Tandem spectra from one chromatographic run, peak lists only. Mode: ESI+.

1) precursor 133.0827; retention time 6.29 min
masses = [76.4676, 80.4180]
heights = [100, 51]

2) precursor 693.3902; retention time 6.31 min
masses = [103.0362, 133.0831, 309.1836, 353.2113, 397.2313, 485.2872, 591.3589, 635.3802, 679.4061, 680.4075]
heights = [3, 4, 5, 4, 4, 4, 3, 5, 100, 16]

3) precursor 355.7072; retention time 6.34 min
masses = [95.0446, 103.0332, 133.0800, 265.1573, 277.1768, 304.1712, 311.2071, 330.8220, 339.2323, 341.0493]
heights = [20, 100, 88, 24, 27, 27, 34, 24, 22, 36]

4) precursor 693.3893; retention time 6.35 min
masses = [103.0356, 133.0814, 309.1952, 353.2078, 397.2438, 415.2482, 441.2628, 591.3688, 679.4083, 680.4108]
heights = [6, 6, 4, 3, 6, 4, 5, 3, 100, 19]

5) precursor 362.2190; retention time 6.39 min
masses = [89.0565, 103.0747, 131.0700, 133.0836, 134.0869, 302.0109, 316.1127, 343.0407, 346.0438, 360.1223]
heights = [16, 37, 12, 100, 13, 57, 13, 12, 16, 25]

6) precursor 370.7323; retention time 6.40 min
masses = [87.0484, 89.0562, 103.0326, 117.0885, 133.0853, 134.0847, 283.1939, 295.0732, 309.1940, 327.2007]
heights = [4, 6, 20, 4, 100, 6, 7, 4, 12, 7]

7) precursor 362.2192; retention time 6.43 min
masses = [89.0559, 103.0359, 112.0966, 131.0633, 133.0845, 177.1068, 258.0190, 260.9997, 273.0599, 317.0354]
heights = [19, 61, 26, 17, 100, 15, 22, 14, 15, 13]

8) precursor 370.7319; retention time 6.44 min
masses = [89.0556, 103.0430, 131.0664, 133.0826, 148.1236, 266.1763, 283.1736, 284.1667, 309.1902, 327.1885]
heights = [11, 14, 14, 100, 5, 4, 17, 6, 4, 9]

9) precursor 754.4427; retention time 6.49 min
masses = [103.0339, 326.0923, 328.0769, 342.0671, 353.2203, 517.2700, 737.4139, 738.4281, 739.4274, 754.4349]
heights = [11, 3, 3, 3, 3, 3, 40, 12, 3, 100]

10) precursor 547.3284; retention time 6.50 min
masses = [96.0352, 103.0370, 326.0748, 354.0782, 374.1569, 458.9451, 485.2734, 485.7817, 503.9453, 531.2599]
heights = [39, 47, 56, 52, 43, 43, 43, 39, 38, 100]

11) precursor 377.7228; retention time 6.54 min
masses = [103.0364, 133.0887, 167.9483, 273.1535, 283.1805, 326.0746, 327.1970, 353.2035, 359.1133, 373.3931]
heights = [95, 100, 31, 24, 23, 23, 31, 24, 20, 26]

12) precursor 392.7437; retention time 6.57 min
masses = [102.0474, 103.0320, 112.0963, 116.9702, 133.0827, 276.1163, 283.1637, 302.9665, 314.0966, 327.8669]
heights = [36, 69, 33, 31, 100, 39, 55, 39, 29, 30]

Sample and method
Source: Homo sapiens
Instrument: micrOTOF-Q II
Extract: acetonitrile-methanol (1:1)
Material: blood
Method: reverse phase C18, ESI positive, micrOTOF-Q II
Clinical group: COVID-19 (SARS-CoV-2), hospitalized
Title: Randomized clinical trial for the treatment of moderate to severe cases of the disease caused by the new coronavirus-2019 with chloroquine and placebo versus chloroquine and colchicine
